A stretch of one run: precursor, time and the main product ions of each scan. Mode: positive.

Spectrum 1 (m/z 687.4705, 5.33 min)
peaks <- data.frame(mz = c(123.052, 129.027, 147.091, 155.082, 161.109, 183.116, 193.065, 223.151, 251.111, 263.185),
  y = c(16, 34, 17, 15, 14, 38, 16, 100, 15, 34))

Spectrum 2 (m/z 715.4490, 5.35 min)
peaks <- data.frame(mz = c(129.027, 183.117, 223.152, 329.153, 337.159, 372.208, 413.215, 421.220, 479.264, 715.449),
  y = c(8, 10, 20, 9, 33, 7, 14, 8, 12, 100))

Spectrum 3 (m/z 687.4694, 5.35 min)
peaks <- data.frame(mz = c(123.052, 129.027, 155.082, 183.116, 193.065, 223.151, 224.154, 237.096, 263.186, 277.130),
  y = c(17, 31, 16, 39, 17, 100, 16, 16, 34, 16))

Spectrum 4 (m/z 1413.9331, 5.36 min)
peaks <- data.frame(mz = c(223.151, 709.454, 710.456, 727.463, 728.468, 923.578, 1409.903, 1410.904, 1411.910, 1413.933),
  y = c(2, 3, 1, 6, 2, 1, 8, 14, 15, 100))

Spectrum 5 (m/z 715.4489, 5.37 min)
peaks <- data.frame(mz = c(129.027, 183.116, 223.151, 329.155, 337.158, 397.146, 413.216, 479.263, 713.430, 715.449),
  y = c(11, 17, 31, 15, 41, 9, 17, 16, 9, 100))

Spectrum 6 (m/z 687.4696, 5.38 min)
peaks <- data.frame(mz = c(121.072, 123.052, 129.027, 155.083, 165.105, 183.116, 223.151, 224.156, 251.110, 263.185),
  y = c(14, 15, 29, 23, 17, 44, 100, 19, 16, 28))

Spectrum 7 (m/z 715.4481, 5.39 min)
peaks <- data.frame(mz = c(183.116, 223.150, 271.107, 282.154, 337.159, 413.215, 479.265, 713.434, 713.933, 715.448),
  y = c(19, 44, 12, 14, 49, 16, 22, 24, 20, 100))

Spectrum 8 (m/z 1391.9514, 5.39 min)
peaks <- data.frame(mz = c(183.116, 223.151, 263.185, 267.217, 405.257, 569.385, 587.393, 619.420, 687.469, 705.479),
  y = c(24, 100, 38, 21, 23, 20, 26, 34, 20, 38))

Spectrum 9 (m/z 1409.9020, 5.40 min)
peaks <- data.frame(mz = c(183.116, 223.151, 224.155, 263.184, 587.383, 619.425, 709.450, 727.457, 1407.878, 1409.901),
  y = c(2, 7, 2, 3, 1, 1, 1, 2, 4, 100))

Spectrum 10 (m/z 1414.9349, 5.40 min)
peaks <- data.frame(mz = c(223.151, 1410.905, 1411.913, 1412.918, 1414.934),
  y = c(6, 28, 100, 71, 82))

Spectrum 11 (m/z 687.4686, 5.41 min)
peaks <- data.frame(mz = c(123.052, 129.028, 143.047, 165.104, 183.117, 223.151, 251.114, 263.184, 309.158, 373.269),
  y = c(20, 37, 17, 23, 42, 100, 19, 33, 18, 16))

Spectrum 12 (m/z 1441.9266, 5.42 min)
peaks <- data.frame(mz = c(723.473, 724.472, 727.464, 737.442, 741.440, 742.446, 1437.919, 1438.906, 1439.898, 1441.928),
  y = c(3, 2, 3, 1, 2, 1, 1, 2, 5, 100))

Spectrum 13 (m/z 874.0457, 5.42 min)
peaks <- data.frame(mz = c(123.052, 155.082, 183.117, 223.151, 249.168, 337.156, 631.418, 681.458, 699.468, 700.471),
  y = c(29, 55, 30, 100, 69, 31, 36, 37, 83, 35))

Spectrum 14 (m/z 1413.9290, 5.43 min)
peaks <- data.frame(mz = c(143.045, 223.151, 251.113, 263.184, 709.455, 727.458, 1409.906, 1410.903, 1411.913, 1413.926),
  y = c(3, 11, 3, 3, 3, 3, 32, 59, 89, 100))

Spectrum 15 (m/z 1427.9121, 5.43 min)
peaks <- data.frame(mz = c(223.150, 709.453, 743.424, 929.542, 930.560, 1207.815, 1423.875, 1424.886, 1425.891, 1427.911),
  y = c(2, 1, 2, 1, 1, 1, 2, 3, 14, 100))

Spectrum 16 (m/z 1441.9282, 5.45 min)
peaks <- data.frame(mz = c(223.152, 723.470, 724.470, 727.465, 741.441, 1429.902, 1437.913, 1438.912, 1439.915, 1441.927),
  y = c(1, 2, 1, 2, 2, 1, 2, 2, 3, 100))

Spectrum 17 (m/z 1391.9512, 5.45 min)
peaks <- data.frame(mz = c(223.151, 263.186, 569.382, 587.393, 619.420, 651.447, 669.459, 687.470, 705.480, 706.484),
  y = c(100, 31, 24, 29, 44, 20, 20, 26, 49, 20))

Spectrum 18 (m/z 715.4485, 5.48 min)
peaks <- data.frame(mz = c(223.152, 311.142, 337.159, 351.176, 369.187, 372.209, 377.192, 397.147, 413.214, 715.449),
  y = c(27, 12, 22, 12, 11, 9, 14, 29, 11, 100))

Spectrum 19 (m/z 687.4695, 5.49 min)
peaks <- data.frame(mz = c(123.052, 129.027, 147.091, 155.083, 183.116, 193.065, 223.151, 224.155, 251.112, 263.186),
  y = c(17, 34, 14, 15, 38, 16, 100, 14, 20, 29))

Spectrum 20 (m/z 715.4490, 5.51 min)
peaks <- data.frame(mz = c(223.151, 311.142, 329.154, 337.159, 351.175, 369.186, 377.192, 397.146, 413.215, 715.449),
  y = c(28, 12, 8, 27, 14, 10, 13, 30, 11, 100))

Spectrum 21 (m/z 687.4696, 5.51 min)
peaks <- data.frame(mz = c(107.055, 123.052, 129.027, 147.090, 183.117, 223.151, 251.113, 263.186, 267.218, 277.131),
  y = c(13, 15, 36, 13, 41, 100, 17, 33, 13, 14))

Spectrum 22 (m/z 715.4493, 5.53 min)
peaks <- data.frame(mz = c(183.116, 223.151, 329.154, 337.159, 395.202, 397.147, 413.215, 634.402, 634.906, 715.449),
  y = c(12, 11, 6, 23, 6, 8, 8, 7, 6, 100))

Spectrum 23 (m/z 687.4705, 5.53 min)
peaks <- data.frame(mz = c(123.051, 129.028, 147.091, 155.084, 183.117, 193.066, 223.152, 224.154, 251.114, 263.185),
  y = c(17, 26, 15, 14, 35, 15, 100, 19, 17, 25))

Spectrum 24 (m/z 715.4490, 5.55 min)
peaks <- data.frame(mz = c(183.117, 223.151, 291.159, 329.154, 337.159, 395.203, 397.148, 413.215, 634.405, 715.449),
  y = c(12, 12, 6, 7, 28, 6, 8, 9, 8, 100))

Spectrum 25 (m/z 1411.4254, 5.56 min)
peaks <- data.frame(mz = c(223.152, 619.421, 651.448, 669.460, 687.471, 705.481, 706.485, 1373.943, 1374.947, 1409.903),
  y = c(37, 41, 27, 31, 42, 100, 39, 34, 31, 74))

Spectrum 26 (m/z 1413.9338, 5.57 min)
peaks <- data.frame(mz = c(223.151, 513.338, 705.480, 709.453, 727.463, 728.469, 1409.900, 1410.907, 1411.916, 1413.934),
  y = c(1, 1, 1, 2, 5, 2, 3, 6, 12, 100))

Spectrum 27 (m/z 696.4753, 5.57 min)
peaks <- data.frame(mz = c(107.055, 129.027, 147.092, 155.082, 183.117, 193.065, 223.151, 224.155, 251.113, 263.185),
  y = c(16, 33, 15, 17, 46, 16, 100, 16, 19, 32))

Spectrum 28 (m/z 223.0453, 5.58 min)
peaks <- data.frame(mz = c(132.987, 162.946, 169.010, 190.980, 191.981, 207.014, 208.012, 208.992, 209.992, 210.991),
  y = c(9, 6, 6, 61, 7, 78, 18, 100, 15, 6))

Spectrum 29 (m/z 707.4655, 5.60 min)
peaks <- data.frame(mz = c(123.053, 129.027, 155.083, 183.116, 223.151, 263.186, 267.217, 425.210, 659.412, 691.442),
  y = c(21, 70, 22, 68, 100, 30, 25, 24, 22, 39))

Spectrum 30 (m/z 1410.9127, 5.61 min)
peaks <- data.frame(mz = c(223.152, 619.423, 651.448, 669.459, 687.470, 705.481, 706.485, 1373.941, 1374.942, 1410.908),
  y = c(37, 48, 26, 32, 36, 100, 40, 50, 44, 73))

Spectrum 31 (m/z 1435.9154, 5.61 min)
peaks <- data.frame(mz = c(337.159, 729.438, 731.438, 749.447, 1429.900, 1430.904, 1431.908, 1432.911, 1433.908, 1435.915),
  y = c(3, 5, 3, 5, 13, 12, 21, 15, 8, 100))

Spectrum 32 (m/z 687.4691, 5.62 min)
peaks <- data.frame(mz = c(123.052, 129.027, 147.091, 155.081, 183.116, 193.065, 223.151, 224.155, 251.112, 263.185),
  y = c(22, 39, 17, 18, 42, 18, 100, 15, 17, 32))

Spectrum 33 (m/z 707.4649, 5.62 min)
peaks <- data.frame(mz = c(129.027, 147.091, 155.082, 183.117, 223.152, 263.187, 267.217, 425.208, 659.416, 691.441),
  y = c(60, 20, 21, 66, 100, 36, 20, 24, 20, 40))

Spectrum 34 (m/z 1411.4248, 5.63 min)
peaks <- data.frame(mz = c(223.151, 619.422, 651.448, 669.462, 687.467, 705.480, 706.486, 727.465, 1373.938, 1409.901),
  y = c(6, 7, 5, 5, 5, 11, 5, 4, 5, 100))

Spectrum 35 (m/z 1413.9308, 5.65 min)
peaks <- data.frame(mz = c(709.447, 727.463, 1409.901, 1410.903, 1411.913, 1413.929),
  y = c(4, 3, 38, 67, 97, 100))

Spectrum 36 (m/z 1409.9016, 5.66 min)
peaks <- data.frame(mz = c(223.152, 495.327, 709.461, 713.431, 714.433, 723.434, 727.459, 728.464, 1407.891, 1409.902),
  y = c(2, 1, 1, 1, 1, 1, 2, 1, 2, 100))

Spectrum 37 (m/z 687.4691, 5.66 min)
peaks <- data.frame(mz = c(123.052, 129.028, 155.083, 183.117, 193.064, 223.152, 251.113, 263.187, 405.291, 684.440),
  y = c(20, 26, 23, 57, 19, 100, 19, 34, 16, 17))

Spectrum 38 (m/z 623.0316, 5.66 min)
peaks <- data.frame(mz = c(331.943, 393.963, 413.971, 455.984, 475.989, 477.984, 540.004, 541.006, 558.016, 623.032),
  y = c(10, 13, 11, 13, 17, 32, 81, 11, 29, 100))

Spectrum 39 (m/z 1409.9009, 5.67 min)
peaks <- data.frame(mz = c(223.151, 263.184, 709.451, 710.457, 713.429, 714.434, 727.464, 728.466, 1407.880, 1409.901),
  y = c(2, 1, 1, 1, 1, 1, 2, 1, 2, 100))

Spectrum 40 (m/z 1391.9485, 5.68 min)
peaks <- data.frame(mz = c(183.116, 223.151, 224.154, 263.186, 405.255, 569.382, 587.395, 619.418, 651.445, 705.482),
  y = c(24, 100, 19, 40, 26, 21, 28, 41, 21, 36))

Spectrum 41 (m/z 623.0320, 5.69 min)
peaks <- data.frame(mz = c(331.943, 393.962, 413.970, 415.966, 455.982, 475.989, 477.985, 540.004, 558.016, 623.031),
  y = c(8, 15, 9, 12, 13, 18, 27, 77, 23, 100))

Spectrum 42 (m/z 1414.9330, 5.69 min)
peaks <- data.frame(mz = c(1409.895, 1410.904, 1411.911, 1412.915, 1414.932),
  y = c(4, 58, 100, 58, 30))

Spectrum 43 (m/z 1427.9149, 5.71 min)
peaks <- data.frame(mz = c(223.150, 723.467, 727.459, 929.556, 930.557, 1207.818, 1423.897, 1424.887, 1425.913, 1427.922),
  y = c(1, 1, 2, 2, 1, 1, 2, 2, 12, 100))

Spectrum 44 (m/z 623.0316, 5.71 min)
peaks <- data.frame(mz = c(393.964, 413.970, 415.968, 455.983, 475.990, 477.984, 540.003, 541.008, 558.014, 623.032),
  y = c(18, 11, 10, 14, 18, 28, 83, 9, 27, 100))

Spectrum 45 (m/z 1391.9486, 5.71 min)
peaks <- data.frame(mz = c(183.117, 223.151, 224.155, 263.186, 267.217, 405.256, 569.381, 587.393, 619.420, 705.482),
  y = c(19, 100, 14, 34, 18, 16, 17, 17, 21, 22))

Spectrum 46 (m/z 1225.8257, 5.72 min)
peaks <- data.frame(mz = c(259.193, 289.125, 513.338, 521.344, 727.466, 728.465, 735.471, 1222.784, 1223.797, 1225.826),
  y = c(1, 1, 2, 1, 6, 2, 1, 1, 1, 100))

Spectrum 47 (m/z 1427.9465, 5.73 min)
peaks <- data.frame(mz = c(513.337, 722.458, 722.958, 723.468, 724.473, 727.464, 728.469, 1425.925, 1427.948),
  y = c(1, 1, 1, 3, 1, 4, 1, 2, 100))

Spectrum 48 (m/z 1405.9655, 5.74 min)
peaks <- data.frame(mz = c(143.044, 183.116, 223.151, 251.112, 263.185, 601.409, 619.420, 633.437, 705.480, 706.483),
  y = c(48, 32, 100, 27, 41, 34, 24, 34, 70, 29))

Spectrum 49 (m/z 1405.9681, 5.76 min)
peaks <- data.frame(mz = c(143.044, 183.116, 223.151, 251.112, 263.186, 601.409, 633.437, 687.470, 705.481, 706.484),
  y = c(52, 28, 100, 27, 40, 34, 33, 23, 71, 30))

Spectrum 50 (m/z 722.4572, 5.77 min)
peaks <- data.frame(mz = c(143.044, 223.151, 271.108, 329.153, 337.159, 338.162, 370.211, 381.188, 413.215, 722.458),
  y = c(26, 14, 9, 11, 48, 9, 9, 8, 18, 100))

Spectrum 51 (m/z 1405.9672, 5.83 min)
peaks <- data.frame(mz = c(143.044, 183.116, 223.151, 251.113, 263.186, 601.411, 619.421, 633.437, 705.481, 706.483),
  y = c(52, 31, 100, 25, 44, 31, 22, 27, 56, 24))

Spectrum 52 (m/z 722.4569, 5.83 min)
peaks <- data.frame(mz = c(143.044, 223.151, 265.130, 271.108, 329.153, 337.159, 338.163, 370.210, 413.214, 722.457),
  y = c(31, 18, 9, 10, 13, 59, 11, 10, 20, 100))

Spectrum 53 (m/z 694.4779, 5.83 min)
peaks <- data.frame(mz = c(101.029, 107.055, 123.052, 143.044, 155.082, 183.116, 207.082, 223.151, 251.113, 263.186),
  y = c(14, 15, 17, 53, 14, 40, 14, 100, 23, 26))

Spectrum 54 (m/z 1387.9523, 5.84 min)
peaks <- data.frame(mz = c(143.044, 183.116, 223.151, 251.112, 263.186, 267.218, 601.408, 619.420, 633.434, 705.481),
  y = c(32, 22, 100, 21, 37, 19, 23, 19, 19, 28))

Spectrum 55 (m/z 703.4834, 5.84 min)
peaks <- data.frame(mz = c(107.055, 129.028, 143.044, 147.091, 183.116, 223.151, 224.154, 251.112, 263.185, 267.218),
  y = c(15, 15, 60, 16, 47, 100, 16, 26, 36, 15))

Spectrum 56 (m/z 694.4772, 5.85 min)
peaks <- data.frame(mz = c(123.052, 129.027, 143.044, 147.092, 161.109, 183.116, 223.151, 224.154, 251.112, 263.186),
  y = c(22, 17, 61, 17, 15, 45, 100, 16, 18, 33))

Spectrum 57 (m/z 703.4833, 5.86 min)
peaks <- data.frame(mz = c(129.027, 143.044, 147.091, 155.082, 183.117, 207.081, 223.151, 224.154, 251.112, 263.185),
  y = c(13, 57, 14, 17, 50, 13, 100, 19, 26, 28))

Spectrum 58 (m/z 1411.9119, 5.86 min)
peaks <- data.frame(mz = c(143.044, 223.151, 224.155, 263.186, 706.484, 722.457, 722.959, 723.456, 1409.904, 1411.913),
  y = c(5, 12, 4, 5, 3, 8, 8, 4, 100, 82))

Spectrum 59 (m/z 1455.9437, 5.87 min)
peaks <- data.frame(mz = c(223.151, 513.342, 709.456, 710.454, 769.474, 770.480, 1451.913, 1452.915, 1453.927, 1455.943),
  y = c(2, 1, 2, 1, 3, 2, 4, 6, 4, 100))

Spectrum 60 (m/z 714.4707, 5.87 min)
peaks <- data.frame(mz = c(121.073, 129.026, 143.044, 147.092, 155.081, 183.116, 223.152, 263.187, 397.147, 709.450),
  y = c(18, 19, 62, 21, 24, 58, 100, 27, 18, 32))

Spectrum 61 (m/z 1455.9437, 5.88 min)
peaks <- data.frame(mz = c(223.152, 709.454, 710.452, 755.452, 769.473, 770.470, 1451.915, 1452.916, 1453.923, 1455.943),
  y = c(2, 3, 1, 1, 4, 1, 5, 8, 6, 100))

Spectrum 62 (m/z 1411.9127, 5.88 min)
peaks <- data.frame(mz = c(143.045, 223.151, 224.154, 722.457, 722.961, 1409.902, 1411.912),
  y = c(4, 7, 4, 5, 4, 100, 65))

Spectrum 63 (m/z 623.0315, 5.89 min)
peaks <- data.frame(mz = c(331.943, 393.963, 413.972, 415.966, 455.983, 475.989, 477.985, 540.004, 558.016, 623.032),
  y = c(9, 19, 11, 9, 16, 16, 30, 84, 26, 100))

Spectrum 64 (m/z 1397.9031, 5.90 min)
peaks <- data.frame(mz = c(143.045, 223.151, 263.186, 373.267, 722.459, 722.961, 1393.900, 1394.902, 1395.914, 1397.903),
  y = c(3, 12, 5, 3, 5, 4, 6, 7, 25, 100))

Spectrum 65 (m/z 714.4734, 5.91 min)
peaks <- data.frame(mz = c(101.028, 143.045, 183.117, 223.151, 251.110, 263.186, 265.090, 497.271, 691.438, 709.453),
  y = c(17, 75, 47, 100, 16, 18, 16, 22, 19, 36))

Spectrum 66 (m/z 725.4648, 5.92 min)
peaks <- data.frame(mz = c(143.044, 223.151, 337.159, 370.210, 370.713, 413.215, 722.457, 722.959, 723.461, 725.464),
  y = c(31, 27, 54, 46, 20, 22, 100, 82, 49, 28))

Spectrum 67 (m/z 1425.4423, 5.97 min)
peaks <- data.frame(mz = c(705.481, 722.458, 722.960, 723.461, 723.962, 724.462, 727.466, 743.430, 1425.443),
  y = c(4, 100, 76, 39, 12, 6, 4, 6, 34))

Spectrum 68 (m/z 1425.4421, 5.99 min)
peaks <- data.frame(mz = c(705.481, 722.458, 722.960, 723.462, 723.962, 724.462, 727.464, 743.430, 1425.442),
  y = c(5, 100, 79, 37, 13, 6, 4, 3, 31))

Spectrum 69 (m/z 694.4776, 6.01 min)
peaks <- data.frame(mz = c(101.028, 123.052, 129.027, 143.045, 183.116, 207.083, 223.151, 224.155, 251.113, 263.186),
  y = c(16, 17, 17, 78, 44, 17, 100, 17, 32, 35))

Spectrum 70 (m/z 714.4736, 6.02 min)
peaks <- data.frame(mz = c(101.029, 143.044, 155.082, 183.116, 223.151, 263.186, 659.416, 691.444, 709.452, 710.454),
  y = c(20, 100, 19, 68, 84, 19, 21, 31, 51, 22))

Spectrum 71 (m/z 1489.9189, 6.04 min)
peaks <- data.frame(mz = c(377.156, 413.216, 455.228, 651.379, 652.384, 693.391, 694.394, 725.416, 1427.950, 1428.954),
  y = c(39, 35, 36, 87, 28, 100, 36, 37, 66, 40))

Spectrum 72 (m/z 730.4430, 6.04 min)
peaks <- data.frame(mz = c(143.045, 183.117, 223.152, 263.184, 327.114, 367.147, 469.221, 726.971, 727.467, 730.441),
  y = c(100, 50, 60, 28, 57, 27, 45, 77, 43, 47))

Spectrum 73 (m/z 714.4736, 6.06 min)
peaks <- data.frame(mz = c(101.029, 143.044, 183.117, 223.152, 263.186, 265.090, 659.416, 691.439, 709.451, 710.454),
  y = c(21, 100, 60, 85, 24, 18, 22, 31, 59, 26))

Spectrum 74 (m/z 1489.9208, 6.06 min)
peaks <- data.frame(mz = c(377.156, 413.215, 455.228, 651.380, 652.383, 693.391, 694.395, 725.419, 1427.950, 1428.954),
  y = c(43, 40, 33, 91, 32, 100, 42, 34, 52, 30))

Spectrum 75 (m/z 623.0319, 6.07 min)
peaks <- data.frame(mz = c(393.963, 413.970, 415.966, 455.982, 475.989, 477.986, 540.004, 541.009, 558.016, 623.033),
  y = c(15, 12, 9, 15, 13, 31, 78, 8, 23, 100))

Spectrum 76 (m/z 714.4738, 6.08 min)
peaks <- data.frame(mz = c(101.029, 123.052, 143.044, 183.117, 223.151, 263.187, 659.414, 691.442, 709.452, 710.457),
  y = c(23, 13, 100, 48, 64, 21, 17, 25, 52, 21))

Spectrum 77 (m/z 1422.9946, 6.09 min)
peaks <- data.frame(mz = c(143.045, 722.458, 722.960, 723.463, 723.962, 724.466, 727.465, 728.468, 743.429, 744.433),
  y = c(5, 100, 78, 45, 11, 7, 23, 7, 20, 8))

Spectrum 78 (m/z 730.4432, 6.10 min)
peaks <- data.frame(mz = c(143.044, 183.117, 223.152, 263.187, 327.116, 427.136, 469.220, 726.971, 727.470, 730.445),
  y = c(100, 32, 53, 33, 53, 45, 41, 56, 39, 44))

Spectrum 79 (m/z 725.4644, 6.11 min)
peaks <- data.frame(mz = c(143.044, 256.136, 337.159, 370.210, 370.712, 413.215, 722.457, 722.959, 723.460, 725.465),
  y = c(36, 19, 68, 37, 19, 24, 100, 76, 48, 33))

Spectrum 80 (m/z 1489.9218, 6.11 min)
peaks <- data.frame(mz = c(377.156, 413.215, 455.228, 651.379, 652.381, 693.390, 694.395, 725.417, 1427.950, 1428.952),
  y = c(35, 39, 36, 100, 31, 100, 37, 38, 75, 50))

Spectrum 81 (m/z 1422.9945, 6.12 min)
peaks <- data.frame(mz = c(223.151, 722.458, 722.959, 723.464, 723.961, 724.469, 727.464, 728.466, 743.431, 744.431),
  y = c(7, 100, 78, 60, 11, 10, 45, 14, 18, 7))

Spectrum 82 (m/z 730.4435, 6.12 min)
peaks <- data.frame(mz = c(143.044, 183.116, 207.082, 223.151, 327.115, 469.219, 669.354, 726.969, 727.468, 730.448),
  y = c(84, 48, 38, 67, 59, 51, 43, 100, 63, 42))

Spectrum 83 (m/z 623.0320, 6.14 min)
peaks <- data.frame(mz = c(393.963, 413.971, 415.967, 455.981, 475.990, 477.986, 540.004, 541.005, 558.015, 623.032),
  y = c(16, 11, 11, 18, 16, 32, 91, 9, 26, 100))

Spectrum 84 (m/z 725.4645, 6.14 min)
peaks <- data.frame(mz = c(143.044, 256.136, 337.158, 370.209, 370.712, 413.214, 722.457, 722.958, 723.460, 725.465),
  y = c(36, 19, 71, 42, 19, 24, 100, 81, 53, 49))

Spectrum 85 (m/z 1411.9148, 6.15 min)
peaks <- data.frame(mz = c(143.045, 183.117, 223.151, 224.155, 251.112, 263.186, 722.456, 722.958, 1409.903, 1411.914),
  y = c(11, 6, 21, 7, 6, 9, 7, 6, 86, 100))

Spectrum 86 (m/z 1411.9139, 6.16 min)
peaks <- data.frame(mz = c(143.044, 223.151, 224.155, 263.186, 706.482, 722.455, 722.960, 1409.902, 1411.914),
  y = c(4, 9, 4, 4, 4, 5, 4, 95, 100))

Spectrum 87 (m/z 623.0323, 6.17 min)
peaks <- data.frame(mz = c(393.965, 413.971, 415.967, 455.984, 475.988, 477.985, 540.004, 541.006, 558.014, 623.032),
  y = c(14, 10, 10, 12, 14, 29, 79, 9, 27, 100))

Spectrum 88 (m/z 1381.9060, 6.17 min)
peaks <- data.frame(mz = c(129.027, 183.117, 223.151, 263.184, 267.218, 351.279, 587.392, 619.421, 1379.888, 1381.907),
  y = c(5, 9, 35, 15, 6, 5, 6, 8, 16, 100))

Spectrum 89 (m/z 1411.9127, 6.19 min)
peaks <- data.frame(mz = c(223.151, 722.457, 722.957, 1409.903, 1411.911),
  y = c(6, 4, 3, 100, 95))

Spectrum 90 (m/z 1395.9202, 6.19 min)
peaks <- data.frame(mz = c(223.152, 263.186, 495.328, 706.446, 706.947, 709.453, 1392.898, 1393.907, 1395.922),
  y = c(2, 1, 1, 1, 1, 1, 1, 7, 100))

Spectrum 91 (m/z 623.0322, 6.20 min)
peaks <- data.frame(mz = c(331.944, 393.964, 413.970, 415.967, 455.981, 475.990, 477.986, 540.004, 558.015, 623.032),
  y = c(9, 16, 11, 11, 16, 18, 31, 82, 26, 100))

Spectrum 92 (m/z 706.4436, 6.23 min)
peaks <- data.frame(mz = c(183.116, 223.151, 282.152, 290.169, 337.159, 363.201, 397.146, 479.264, 564.322, 706.443),
  y = c(16, 21, 13, 9, 7, 10, 22, 9, 8, 100))

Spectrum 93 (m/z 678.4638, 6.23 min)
peaks <- data.frame(mz = c(123.052, 129.027, 147.091, 155.082, 161.109, 183.116, 223.151, 224.154, 251.112, 263.186),
  y = c(17, 33, 15, 15, 14, 40, 100, 15, 17, 29))

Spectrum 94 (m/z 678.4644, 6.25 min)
peaks <- data.frame(mz = c(123.052, 129.027, 147.091, 155.082, 161.109, 183.116, 223.151, 224.155, 251.113, 263.186),
  y = c(17, 34, 17, 17, 14, 42, 100, 16, 16, 29))

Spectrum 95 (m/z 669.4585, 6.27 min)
peaks <- data.frame(mz = c(97.033, 123.053, 129.027, 129.064, 147.092, 183.116, 193.065, 223.151, 245.174, 263.186),
  y = c(26, 33, 48, 27, 26, 38, 26, 100, 25, 40))

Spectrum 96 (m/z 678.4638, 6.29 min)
peaks <- data.frame(mz = c(123.052, 129.027, 147.092, 155.082, 161.109, 183.117, 223.151, 224.155, 251.112, 263.186),
  y = c(17, 27, 14, 17, 14, 37, 100, 15, 16, 31))

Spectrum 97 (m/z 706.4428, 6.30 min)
peaks <- data.frame(mz = c(155.083, 183.116, 223.152, 282.153, 290.168, 337.159, 363.203, 397.147, 479.264, 706.444),
  y = c(8, 19, 19, 14, 9, 8, 10, 22, 10, 100))

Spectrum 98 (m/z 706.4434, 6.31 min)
peaks <- data.frame(mz = c(155.082, 183.116, 223.151, 256.135, 282.153, 290.168, 363.202, 397.145, 479.265, 706.443),
  y = c(9, 22, 24, 10, 16, 11, 10, 29, 11, 100))

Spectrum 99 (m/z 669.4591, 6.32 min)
peaks <- data.frame(mz = c(97.032, 125.068, 129.027, 147.092, 161.108, 183.119, 193.065, 223.151, 263.183, 267.219),
  y = c(27, 25, 53, 26, 34, 39, 28, 100, 39, 28))

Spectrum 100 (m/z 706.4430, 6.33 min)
peaks <- data.frame(mz = c(183.116, 223.151, 282.153, 290.170, 337.160, 363.201, 369.187, 397.145, 479.264, 706.443),
  y = c(21, 25, 14, 13, 9, 10, 8, 24, 14, 100))

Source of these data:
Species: Rivulariaceae (cyanobacteria)
Instrument: maXis
Preparation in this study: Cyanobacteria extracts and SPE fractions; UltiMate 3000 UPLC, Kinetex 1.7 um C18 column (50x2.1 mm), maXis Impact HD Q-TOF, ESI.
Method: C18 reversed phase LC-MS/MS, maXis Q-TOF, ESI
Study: Cyanobacteria extracts and fractions - LC-MSMS
Repository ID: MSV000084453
